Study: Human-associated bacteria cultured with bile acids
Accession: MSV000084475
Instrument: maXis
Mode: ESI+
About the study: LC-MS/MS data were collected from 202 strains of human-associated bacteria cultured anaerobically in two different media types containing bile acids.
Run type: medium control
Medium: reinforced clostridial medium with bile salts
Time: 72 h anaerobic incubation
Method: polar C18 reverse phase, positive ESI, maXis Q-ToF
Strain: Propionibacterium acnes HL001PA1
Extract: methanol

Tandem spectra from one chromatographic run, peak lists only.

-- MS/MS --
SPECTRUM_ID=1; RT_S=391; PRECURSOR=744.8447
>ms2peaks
	200.9398=100
	226.9390=23
	232.0848=8
	252.8680=9
	320.8520=12
	336.9189=18
	358.8300=9
	378.9048=10
	404.9037=38
	742.5344=8

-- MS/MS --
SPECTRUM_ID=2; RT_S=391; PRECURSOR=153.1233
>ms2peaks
	82.0490=10
	96.0593=10
	98.0667=12
	112.0347=7
	125.0912=9
	153.1227=100

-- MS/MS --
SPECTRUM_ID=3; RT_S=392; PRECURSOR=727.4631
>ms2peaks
	91.1246=9
	200.9530=10
	225.1578=8
	259.9280=10
	310.9193=12
	346.0268=9
	456.8469=13
	591.5707=8
	688.8658=9
	727.4601=100

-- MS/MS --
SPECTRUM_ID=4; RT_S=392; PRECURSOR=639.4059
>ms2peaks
	200.9391=7
	222.9907=6
	283.2430=8
	301.1286=11
	310.8283=6
	315.1623=6
	438.2467=7
	446.8380=6
	573.2265=6
	639.4084=100

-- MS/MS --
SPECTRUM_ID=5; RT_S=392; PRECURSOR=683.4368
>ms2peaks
	80.9977=7
	104.0874=6
	128.9344=11
	158.9505=7
	200.9364=10
	226.9436=11
	315.9026=6
	371.1694=6
	413.2451=6
	683.4345=100

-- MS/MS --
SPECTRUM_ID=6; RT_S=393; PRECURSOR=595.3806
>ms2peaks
	144.9166=9
	184.8763=18
	252.8698=11
	258.1631=9
	270.8903=10
	311.2906=12
	312.3204=15
	320.8513=9
	391.1525=10
	595.3796=100

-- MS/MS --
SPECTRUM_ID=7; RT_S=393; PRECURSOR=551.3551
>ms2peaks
	119.0698=8
	127.0155=8
	128.9385=8
	174.9410=7
	226.9431=9
	282.8856=10
	345.2855=8
	385.1925=7
	437.2618=8
	551.3536=100

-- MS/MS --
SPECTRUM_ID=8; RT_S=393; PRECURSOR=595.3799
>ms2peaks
	90.9593=12
	102.0745=6
	158.9487=11
	184.8758=8
	195.0905=6
	200.9376=19
	252.8642=18
	320.8580=7
	480.2725=9
	595.3801=100

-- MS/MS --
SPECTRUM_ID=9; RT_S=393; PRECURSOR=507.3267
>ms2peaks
	109.0882=11
	138.0186=11
	141.0339=9
	167.0523=11
	232.1212=13
	233.0006=10
	262.1097=10
	437.1981=15
	437.2610=11
	507.3228=100

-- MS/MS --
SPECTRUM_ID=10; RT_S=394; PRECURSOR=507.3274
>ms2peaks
	128.9366=25
	167.0619=16
	205.0755=14
	281.1706=13
	293.0851=12
	297.2675=13
	365.0991=15
	422.2172=16
	505.3448=19
	507.3232=100

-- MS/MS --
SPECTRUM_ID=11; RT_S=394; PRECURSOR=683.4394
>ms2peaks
	90.9573=20
	165.1179=12
	200.9437=14
	242.9287=10
	279.1905=10
	299.0228=12
	331.1082=10
	530.8659=10
	681.4049=18
	683.4321=100

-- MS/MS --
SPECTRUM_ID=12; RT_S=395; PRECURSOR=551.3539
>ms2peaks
	128.9368=6
	183.1318=6
	268.1454=9
	320.2234=6
	367.1977=7
	401.9935=15
	414.7657=6
	505.2459=6
	549.3138=6
	551.3544=100

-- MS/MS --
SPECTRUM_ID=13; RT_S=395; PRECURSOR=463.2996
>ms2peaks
	149.0296=11
	221.1021=9
	308.1558=13
	337.1837=8
	338.1478=9
	347.0859=8
	356.0764=8
	392.1132=8
	461.3543=10
	463.3039=100

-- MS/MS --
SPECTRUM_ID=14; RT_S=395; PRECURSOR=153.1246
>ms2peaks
	96.0626=23
	109.0486=5
	111.0709=18
	127.0694=5
	153.1235=100

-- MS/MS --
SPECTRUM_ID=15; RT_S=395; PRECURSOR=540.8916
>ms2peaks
	158.9477=14
	184.8747=14
	200.9397=100
	226.8677=8
	226.9364=13
	252.8637=8
	296.0260=8
	311.2892=17
	419.2363=9
	521.2253=9

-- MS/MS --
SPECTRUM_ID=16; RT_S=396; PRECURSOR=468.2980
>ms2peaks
	158.9480=12
	164.0675=13
	193.1533=18
	200.9417=20
	211.0475=21
	237.0974=11
	286.1638=13
	371.2969=14
	412.1709=11
	468.2983=100

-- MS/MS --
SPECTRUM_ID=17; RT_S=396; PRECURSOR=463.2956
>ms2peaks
	149.1171=10
	159.0999=15
	174.9425=10
	209.0175=10
	225.0327=11
	252.1400=10
	325.1512=12
	429.2283=11
	461.2130=14
	463.2953=100

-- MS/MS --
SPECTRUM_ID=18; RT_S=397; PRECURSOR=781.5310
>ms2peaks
	90.9584=14
	158.9532=14
	174.9404=9
	310.9200=43
	368.8763=11
	549.3018=11
	556.8761=9
	574.2767=10
	710.4786=10
	781.5291=100

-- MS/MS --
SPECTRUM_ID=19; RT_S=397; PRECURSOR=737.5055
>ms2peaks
	90.9560=25
	128.9338=14
	158.9552=15
	184.0581=13
	226.9378=20
	343.2154=16
	437.1879=20
	454.8706=13
	667.2900=13
	737.4985=100

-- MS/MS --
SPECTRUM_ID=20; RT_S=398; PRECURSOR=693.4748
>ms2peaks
	158.9501=9
	223.9913=6
	226.9399=23
	294.8578=6
	360.3161=7
	418.3857=6
	419.2256=6
	625.2258=7
	665.3735=6
	693.4764=100

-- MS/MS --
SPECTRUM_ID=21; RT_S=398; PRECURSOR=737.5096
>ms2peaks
	200.9406=25
	226.9391=18
	264.9188=11
	265.9302=10
	294.8540=8
	296.2926=9
	329.9382=8
	691.4852=12
	735.4513=17
	737.5026=100

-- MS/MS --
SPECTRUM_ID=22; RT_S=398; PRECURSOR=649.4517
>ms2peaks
	174.9395=24
	191.0162=9
	200.9456=13
	226.9377=15
	242.8359=13
	242.9302=24
	252.8726=11
	337.1492=10
	581.2866=10
	649.4489=100

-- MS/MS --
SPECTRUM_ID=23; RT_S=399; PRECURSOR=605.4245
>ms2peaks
	128.9351=9
	158.9487=11
	200.9404=68
	226.9464=8
	264.9256=8
	290.8414=6
	321.8703=7
	330.8522=6
	336.9159=9
	605.4240=100

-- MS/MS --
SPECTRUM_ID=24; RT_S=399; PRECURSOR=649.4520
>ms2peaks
	138.0469=11
	174.9390=23
	227.2026=16
	254.8964=12
	274.2753=15
	310.9229=12
	378.9067=16
	464.8997=11
	624.7804=11
	649.4471=100

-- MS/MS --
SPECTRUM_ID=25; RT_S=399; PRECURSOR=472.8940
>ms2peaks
	90.9585=20
	200.9391=100
	224.8675=12
	228.2261=17
	229.1419=14
	270.9685=11
	387.2611=12
	427.2967=14
	470.4062=12
	471.3202=13

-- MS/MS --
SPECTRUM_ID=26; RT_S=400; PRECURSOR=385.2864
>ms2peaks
	80.9250=6
	118.9505=5
	123.0616=4
	132.9707=4
	184.8749=6
	216.0428=5
	229.0355=6
	250.1628=8
	383.1898=7
	385.2872=100

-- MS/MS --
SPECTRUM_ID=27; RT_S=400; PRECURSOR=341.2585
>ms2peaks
	83.0655=16
	95.0664=17
	97.0834=13
	98.0911=10
	114.0726=11
	121.0870=24
	149.1202=14
	177.1525=10
	339.3421=20
	341.2618=100

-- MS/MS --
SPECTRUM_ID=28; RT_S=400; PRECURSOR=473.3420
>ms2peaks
	81.0088=9
	184.8735=8
	200.9396=35
	268.9457=9
	294.9348=13
	332.0320=8
	333.2830=8
	401.7843=11
	471.3533=8
	473.3447=100

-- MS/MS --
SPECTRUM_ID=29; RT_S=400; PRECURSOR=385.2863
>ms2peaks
	182.8782=7
	184.8791=12
	187.1632=4
	228.8915=7
	271.1928=8
	286.1326=5
	292.2390=7
	345.2419=11
	383.2733=6
	385.2897=100

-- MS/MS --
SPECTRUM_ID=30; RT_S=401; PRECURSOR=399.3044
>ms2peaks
	83.0664=11
	95.0665=8
	128.9377=17
	135.0624=5
	137.1129=8
	268.2609=8
	286.8804=6
	355.1826=5
	397.2668=6
	399.3007=100

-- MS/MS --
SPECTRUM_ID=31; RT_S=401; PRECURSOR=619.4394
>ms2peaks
	80.9280=42
	123.0652=42
	200.9432=58
	218.9078=52
	354.9359=40
	381.0831=40
	415.7819=40
	455.9762=93
	557.9869=40
	619.4398=100

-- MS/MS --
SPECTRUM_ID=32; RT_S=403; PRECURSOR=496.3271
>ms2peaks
	83.0399=27
	90.9579=36
	158.9484=100
	221.1125=10
	226.9403=82
	290.9131=9
	343.0677=9
	358.1466=20
	430.2238=8
	496.3247=86

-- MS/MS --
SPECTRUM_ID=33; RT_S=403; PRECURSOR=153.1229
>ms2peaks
	79.0356=8
	82.0427=3
	96.0616=5
	111.0712=8
	114.0749=3
	123.0812=3
	125.0897=12
	127.0723=5
	153.1238=100

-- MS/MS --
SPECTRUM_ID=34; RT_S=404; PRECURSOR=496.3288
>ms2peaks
	83.0386=8
	84.0454=6
	90.9575=28
	106.9492=7
	158.9491=100
	205.1053=6
	226.8629=7
	226.9411=80
	357.1547=7
	496.3322=37

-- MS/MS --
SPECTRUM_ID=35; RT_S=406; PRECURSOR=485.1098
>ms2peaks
	85.0421=11
	90.9595=14
	228.2295=12
	229.2253=10
	256.2555=13
	283.2555=23
	284.2559=17
	437.2450=12
	483.2960=18
	485.1146=100

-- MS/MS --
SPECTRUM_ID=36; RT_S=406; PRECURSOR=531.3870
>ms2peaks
	158.9480=34
	160.9053=8
	190.9136=7
	200.9406=12
	226.9401=17
	231.0832=8
	256.2462=9
	310.1770=9
	529.2778=7
	531.3840=100

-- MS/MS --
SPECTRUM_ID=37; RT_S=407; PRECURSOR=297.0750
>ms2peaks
	90.9566=100
	97.0845=12
	154.0436=11
	158.9523=19
	162.9955=11
	184.8768=74
	213.0958=14
	266.9784=12
	281.0448=14
	284.0321=16

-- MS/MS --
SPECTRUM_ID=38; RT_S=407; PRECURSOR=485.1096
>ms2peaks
	80.9286=17
	97.0847=15
	107.0689=13
	214.0093=15
	419.2597=11
	437.2607=37
	438.3795=11
	469.2252=12
	483.2403=11
	485.1101=100

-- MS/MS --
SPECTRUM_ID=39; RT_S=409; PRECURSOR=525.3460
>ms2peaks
	197.1153=7
	252.8654=9
	256.2559=9
	283.2579=28
	320.8634=9
	321.8596=11
	453.2592=7
	522.5946=11
	523.5948=17
	525.3495=100

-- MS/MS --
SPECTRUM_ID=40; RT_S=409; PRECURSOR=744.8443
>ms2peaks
	83.0402=9
	158.9506=7
	200.9391=100
	226.9265=6
	336.9208=33
	404.9030=15
	425.1739=5
	472.8943=15
	540.3193=7
	556.8702=6

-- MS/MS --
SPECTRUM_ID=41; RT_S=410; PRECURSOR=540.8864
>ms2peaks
	90.9575=7
	158.9499=6
	200.9392=100
	226.9406=9
	256.2523=26
	282.2702=10
	283.2540=23
	284.2838=30
	311.2838=21
	336.9213=9

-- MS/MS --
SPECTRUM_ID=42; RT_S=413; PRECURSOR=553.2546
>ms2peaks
	90.9581=3
	417.0182=3
	419.1235=4
	419.1770=10
	427.3223=3
	488.3051=4
	550.6281=23
	551.2722=4
	551.6279=13
	553.2554=100

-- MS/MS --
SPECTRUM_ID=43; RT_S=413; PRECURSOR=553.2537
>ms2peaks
	143.0952=2
	226.9421=3
	298.3375=3
	419.1800=15
	535.2840=2
	550.6288=30
	551.2835=4
	551.3583=6
	551.6259=13
	553.2524=100

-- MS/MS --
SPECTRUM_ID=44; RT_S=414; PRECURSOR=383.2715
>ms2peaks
	136.0569=9
	184.8743=10
	205.9117=12
	222.1319=11
	251.0396=14
	315.1680=9
	323.1317=11
	324.3147=8
	366.3164=7
	383.2677=100

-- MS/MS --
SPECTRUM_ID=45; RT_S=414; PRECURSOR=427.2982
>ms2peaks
	90.9564=100
	109.0874=7
	158.9503=39
	167.0890=7
	226.9400=21
	235.2012=8
	337.3216=9
	408.3803=7
	425.2818=13
	427.2982=45

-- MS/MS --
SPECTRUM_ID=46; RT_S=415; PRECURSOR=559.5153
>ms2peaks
	119.9842=9
	148.9648=6
	158.9475=6
	200.9435=9
	216.9277=12
	226.9417=8
	235.0840=7
	311.2885=11
	357.1446=11
	559.5170=100

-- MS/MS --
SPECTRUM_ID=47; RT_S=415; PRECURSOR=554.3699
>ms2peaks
	90.0349=8
	90.9563=12
	156.9671=11
	216.9176=8
	226.9414=11
	285.0544=8
	551.3144=14
	551.6307=32
	552.6249=24
	554.3726=100

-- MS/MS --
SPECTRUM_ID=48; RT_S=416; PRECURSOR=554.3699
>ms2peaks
	158.9530=12
	200.9407=10
	216.9058=11
	226.9392=13
	437.2605=7
	551.3446=8
	551.6363=30
	552.3208=14
	552.6269=8
	554.3704=100

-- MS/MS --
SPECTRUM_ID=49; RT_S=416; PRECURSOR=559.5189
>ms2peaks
	90.9552=6
	158.9492=13
	216.9142=6
	226.9399=7
	256.2534=8
	285.0030=6
	357.1415=7
	420.8893=5
	501.3534=8
	559.5184=100

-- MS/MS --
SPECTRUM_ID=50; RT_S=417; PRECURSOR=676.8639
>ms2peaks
	128.9352=5
	158.9484=4
	162.0437=2
	200.9406=100
	226.9398=6
	268.9445=4
	333.1927=2
	336.9190=27
	404.9116=11
	462.9806=3

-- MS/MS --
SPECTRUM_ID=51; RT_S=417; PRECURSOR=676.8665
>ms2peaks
	127.0180=4
	200.9408=100
	201.9446=5
	202.9443=4
	226.9399=19
	336.9174=50
	346.1963=4
	386.1518=5
	405.1987=4
	632.8415=4

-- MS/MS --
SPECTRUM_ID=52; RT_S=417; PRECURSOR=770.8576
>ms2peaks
	90.9565=11
	158.9498=20
	226.9402=100
	227.9477=6
	294.9250=6
	310.9242=5
	362.9177=13
	420.8960=6
	430.9145=11
	437.1849=7

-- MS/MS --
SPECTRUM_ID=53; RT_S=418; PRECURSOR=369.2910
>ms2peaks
	132.0858=7
	164.9194=9
	184.8769=17
	244.0019=7
	311.1348=7
	367.1952=4
	369.2903=100

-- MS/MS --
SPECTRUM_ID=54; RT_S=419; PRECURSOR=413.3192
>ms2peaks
	90.9579=13
	103.0383=6
	140.9591=6
	184.8733=5
	214.1674=7
	217.0974=7
	285.0302=7
	288.0468=5
	311.2841=6
	413.3206=100

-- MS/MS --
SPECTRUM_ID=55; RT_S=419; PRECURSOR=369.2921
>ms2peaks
	86.0764=10
	100.0581=8
	150.1179=8
	164.9041=9
	165.0739=9
	184.8736=18
	285.0064=11
	293.1468=9
	316.0702=9
	369.2910=100

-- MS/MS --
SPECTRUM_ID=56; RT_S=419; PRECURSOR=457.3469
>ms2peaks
	184.8751=21
	252.8696=11
	313.0267=6
	315.1558=5
	333.1187=6
	399.2890=5
	443.3594=8
	455.2713=11
	455.3255=5
	457.3460=100

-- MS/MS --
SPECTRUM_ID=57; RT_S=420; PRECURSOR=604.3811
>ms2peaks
	90.9579=8
	158.9491=8
	200.9391=45
	226.9422=12
	336.9194=5
	357.1881=4
	474.2281=3
	548.3091=7
	602.3729=4
	604.3789=100

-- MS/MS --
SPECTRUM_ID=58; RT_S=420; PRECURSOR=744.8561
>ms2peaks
	83.0404=16
	158.9511=11
	200.9391=100
	226.9389=19
	336.9196=36
	378.9246=3
	404.9144=11
	466.8439=4
	472.8952=6
	605.3744=4

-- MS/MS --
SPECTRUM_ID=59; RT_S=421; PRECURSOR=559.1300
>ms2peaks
	90.9581=10
	128.9383=5
	216.9087=11
	226.9391=8
	283.2562=9
	288.1477=5
	301.0554=9
	311.2780=10
	557.4738=5
	559.1292=100

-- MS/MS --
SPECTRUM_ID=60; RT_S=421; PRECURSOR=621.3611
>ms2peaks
	90.9557=14
	128.9362=11
	158.9505=11
	216.9141=10
	226.9363=15
	354.8338=10
	477.9868=13
	521.3001=12
	540.0046=11
	621.3634=100

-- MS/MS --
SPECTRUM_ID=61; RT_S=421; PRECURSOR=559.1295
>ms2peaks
	90.9588=10
	158.9490=4
	216.9103=11
	226.9364=4
	301.0546=4
	301.2056=7
	311.2927=8
	355.0632=3
	357.1361=7
	559.1295=100

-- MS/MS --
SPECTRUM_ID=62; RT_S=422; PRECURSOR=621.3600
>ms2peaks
	175.9414=6
	179.0603=7
	216.9061=7
	226.9398=9
	415.9635=6
	519.2896=7
	521.3152=11
	565.3003=6
	619.4421=13
	621.3578=100

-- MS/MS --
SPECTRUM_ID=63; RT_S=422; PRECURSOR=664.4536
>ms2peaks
	83.0408=100
	90.9556=14
	200.9385=25
	226.9406=57
	233.0720=14
	253.8717=13
	463.1233=13
	495.2637=23
	496.2614=20
	662.4839=13
